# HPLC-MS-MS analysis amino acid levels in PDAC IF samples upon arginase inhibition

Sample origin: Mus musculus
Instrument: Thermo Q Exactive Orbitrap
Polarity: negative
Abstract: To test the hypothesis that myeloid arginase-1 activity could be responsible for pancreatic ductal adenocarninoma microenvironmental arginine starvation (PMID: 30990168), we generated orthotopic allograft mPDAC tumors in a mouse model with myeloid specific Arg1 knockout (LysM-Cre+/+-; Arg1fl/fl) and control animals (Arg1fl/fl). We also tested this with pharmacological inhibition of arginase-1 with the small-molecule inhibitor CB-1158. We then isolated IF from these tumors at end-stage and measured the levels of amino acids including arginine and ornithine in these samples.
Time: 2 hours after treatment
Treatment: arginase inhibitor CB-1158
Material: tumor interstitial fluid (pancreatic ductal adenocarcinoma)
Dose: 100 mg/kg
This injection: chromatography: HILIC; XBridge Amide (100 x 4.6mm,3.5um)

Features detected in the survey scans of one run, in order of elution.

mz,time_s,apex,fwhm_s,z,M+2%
185.0820,248,5.7e4,34,-,-
317.1704,248,5.4e4,7,-,-
156.9978,248,5.0e4,13,-,-
174.0563,248,4.5e4,10,-,-
127.0149,248,3.6e4,13,-,-
277.1576,250,2.1e5,12,-,-
157.8723,250,1.4e5,9,-,-
339.1583,250,1.2e5,10,-,-
164.8911,250,1.2e5,15,-,-
173.9869,250,8.5e4,14,-,-
483.3697,250,7.8e4,6,-,-
141.0113,250,7.6e4,26,-,-
337.1690,250,6.0e4,6,-,-
137.0358,250,3.4e4,12,-,-
155.8743,251,2.7e5,9,-,-
178.8806,251,2.1e5,7,-,-
148.9067,251,1.4e5,13,-,-
209.1184,251,1.0e5,11,-,-
180.8791,251,8.8e4,6,-,-
124.0017,251,4.5e4,7,-,-
171.1392,253,7.2e5,10,1,-
293.1759,253,4.4e5,10,1,-
360.7149,253,3.5e5,9,-,-
146.9084,253,3.2e5,12,-,-
163.1130,253,3.0e5,9,-,-
207.0122,253,2.7e5,10,-,-
479.3380,253,2.5e5,7,1,-
337.1424,253,2.5e5,9,-,-
321.1685,253,2.2e5,9,-,-
481.3540,253,2.0e5,7,-,-
450.3588,253,1.6e5,9,-,-
468.9321,253,1.5e5,7,-,-
149.1336,253,9.0e4,11,-,-
335.1536,253,8.5e4,6,-,-
449.1511,253,8.1e4,10,-,-
283.1082,253,7.8e4,7,-,-
217.0175,253,7.5e4,11,-,-
110.8990,253,6.2e4,7,-,-
207.1026,253,5.9e4,13,-,-
284.2235,253,5.8e4,7,-,-
218.9968,253,5.2e4,14,-,-
243.1605,253,3.9e4,11,-,-
275.1419,254,4.7e5,9,1,30
265.1809,254,4.7e5,15,1,-
193.1235,254,3.0e5,9,1,-
362.7147,254,2.9e5,10,-,-
227.1655,254,2.5e5,10,-,-
279.1239,254,1.9e5,9,-,-
422.3279,254,1.6e5,7,-,-
429.3015,254,1.5e5,7,-,-
229.1807,254,1.2e5,9,-,-
269.1394,254,1.2e5,10,-,-
225.0077,254,1.0e5,7,-,-
183.1391,254,1.0e5,13,-,-
114.9363,254,8.8e4,67,-,-
355.1403,254,8.7e4,9,-,-
377.2003,254,8.2e4,10,-,-
277.1294,254,7.8e4,9,-,-
271.1186,254,7.0e4,10,-,-
263.1653,254,6.9e4,9,-,-
126.9001,254,5.9e4,20,-,-
375.2187,254,4.9e4,16,-,-
267.1010,254,4.7e4,12,-,-
195.0300,254,4.4e4,9,-,-
225.1130,254,3.9e4,11,-,-
136.8917,256,2.7e5,6,-,-
248.0800,256,2.4e5,7,-,-
185.0279,256,1.1e5,10,-,-
215.8377,256,8.2e4,6,-,-
195.0664,256,6.6e4,11,-,-
161.0973,256,4.1e4,6,-,-
371.1996,256,3.0e4,7,-,-
313.2386,257,4.0e5,9,1,-
311.2230,257,3.9e5,16,1,-
123.9021,257,3.5e5,17,-,-
315.2543,257,3.3e5,9,1,-
335.2231,257,2.6e5,22,1,-
157.0870,257,2.6e5,10,-,-
483.1767,257,2.4e5,6,-,-
244.1377,257,2.2e5,6,-,-
288.1816,257,2.0e5,7,-,-
167.1079,257,1.8e5,9,-,-
315.1968,257,1.6e5,13,-,-
125.9002,257,1.3e5,14,-,-
248.1448,257,1.2e5,6,-,-
251.1417,257,1.2e5,6,-,-
467.2024,257,9.3e4,7,-,-
481.1874,257,8.5e4,7,-,-
309.2076,257,8.2e4,11,-,-
349.2155,257,7.4e4,7,-,-
147.1180,257,6.4e4,9,-,-
236.0783,257,5.8e4,6,-,-
413.1818,257,5.7e4,7,-,-
225.1499,257,3.7e4,11,-,-
185.1184,258,6.6e5,8,1,-
211.1341,258,3.9e5,8,-,-
333.2075,258,3.4e5,10,1,-
436.2838,258,3.0e5,7,1,-
253.1447,258,2.6e5,7,-,-
155.1079,258,2.6e5,9,-,-
149.0010,258,2.2e5,23,-,-
353.2342,258,1.8e5,8,-,-
464.3150,258,1.7e5,7,1,-
163.0765,258,1.5e5,7,-,-
462.2991,258,1.4e5,7,-,-
379.2493,258,1.2e5,10,-,-
199.1341,258,1.2e5,11,-,-
297.1470,258,1.1e5,6,-,-
249.1263,258,1.1e5,7,-,-
285.2073,258,1.1e5,7,-,-
264.1372,258,1.0e5,8,-,-
283.1913,258,9.7e4,10,-,-
201.1498,258,9.1e4,8,-,-
163.0401,258,9.0e4,11,-,-
185.0750,258,8.5e4,7,-,-
177.0923,258,8.4e4,7,-,-
452.2788,258,8.3e4,7,-,-
327.2180,258,8.0e4,9,-,-
192.0828,258,7.6e4,6,-,-
167.0202,258,7.6e4,8,-,-
478.2945,258,7.1e4,7,-,-
228.1603,258,7.0e4,8,-,-
287.2230,258,6.5e4,9,-,-
255.1601,258,6.1e4,10,-,-
270.2075,258,6.0e4,7,-,-
377.2333,258,5.5e4,14,-,-
281.1763,258,5.5e4,7,-,-
227.1289,258,4.6e4,16,-,-
389.2102,258,4.6e4,7,-,-
141.9969,258,4.6e4,46,-,-
295.1917,258,4.4e4,7,-,-
293.1606,258,4.4e4,6,-,-
197.1184,258,4.2e4,28,-,-
153.0558,258,3.4e4,25,-,-
229.1442,258,3.1e4,6,-,-
465.1664,260,6.3e5,8,1,-
297.1345,260,5.8e5,7,1,-
357.1558,260,5.2e5,8,1,-
389.1918,260,3.2e5,8,1,-
143.1078,260,1.9e5,52,-,-
329.2336,260,1.8e5,7,-,-
383.2444,260,1.7e5,7,-,-
221.0820,260,1.6e5,7,-,-
171.0123,260,1.5e5,7,-,-
480.3103,260,1.2e5,8,-,-
143.0715,260,1.0e5,45,-,-
369.2290,260,9.8e4,8,-,-
359.1904,260,8.9e4,7,-,-
183.1028,260,8.7e4,10,-,-
476.2784,260,7.4e4,7,-,-
349.2026,260,7.3e4,7,-,-
233.1185,260,5.9e4,7,-,-
169.0872,260,5.2e4,32,-,-
133.9918,260,5.2e4,11,-,-
225.0168,260,4.2e4,23,-,-
242.1762,261,1.0e5,10,-,-
410.2012,261,9.2e4,10,-,-
159.0664,261,8.2e4,19,-,-
179.0116,261,8.2e4,22,-,-
199.0071,261,6.8e4,10,-,-
173.1184,261,6.7e4,8,-,-
387.1675,261,6.3e4,7,-,-
157.0506,261,5.0e4,47,-,-
102.0560,261,5.0e4,188,-,-
138.0935,261,4.6e4,71,-,-
498.2899,261,3.7e4,6,-,-
179.0562,261,3.5e4,79,-,-
199.0977,261,3.0e4,12,-,-
201.0256,263,3.2e5,23,-,-
172.9580,263,1.1e5,20,-,-
203.9972,263,1.1e5,19,-,-
299.0064,263,1.1e5,22,-,-
234.9760,263,8.0e4,53,-,-
156.9978,263,7.0e4,13,-,-
220.9959,263,6.3e4,25,-,-
309.0745,263,6.3e4,14,-,-
203.0232,263,4.8e4,20,-,-
267.0906,263,4.6e4,11,-,-
235.9738,263,4.4e4,55,-,-
196.9945,263,3.3e4,16,-,-
236.9712,263,3.1e4,49,-,-
203.0020,263,2.5e4,7,-,-
103.0400,264,2.6e5,68,-,-
208.9347,264,2.1e5,19,-,-
173.0043,264,2.1e5,12,-,-
192.9586,264,1.5e5,23,-,-
175.0013,264,7.3e4,13,-,-
424.9817,264,6.7e4,10,-,-
250.9816,264,5.7e4,12,-,-
194.9558,264,4.9e4,22,-,-
198.0409,264,3.9e4,48,-,-
210.9317,265,8.8e4,19,-,-
226.9965,265,6.4e4,12,-,-
169.8778,265,3.2e4,16,-,-
127.0013,267,1.2e5,61,-,-
262.9729,267,1.1e5,31,-,-
400.0032,267,7.2e4,12,-,-
241.0120,267,3.7e4,29,-,-
109.0295,267,3.1e4,22,-,-
138.9876,267,2.9e4,54,-,-
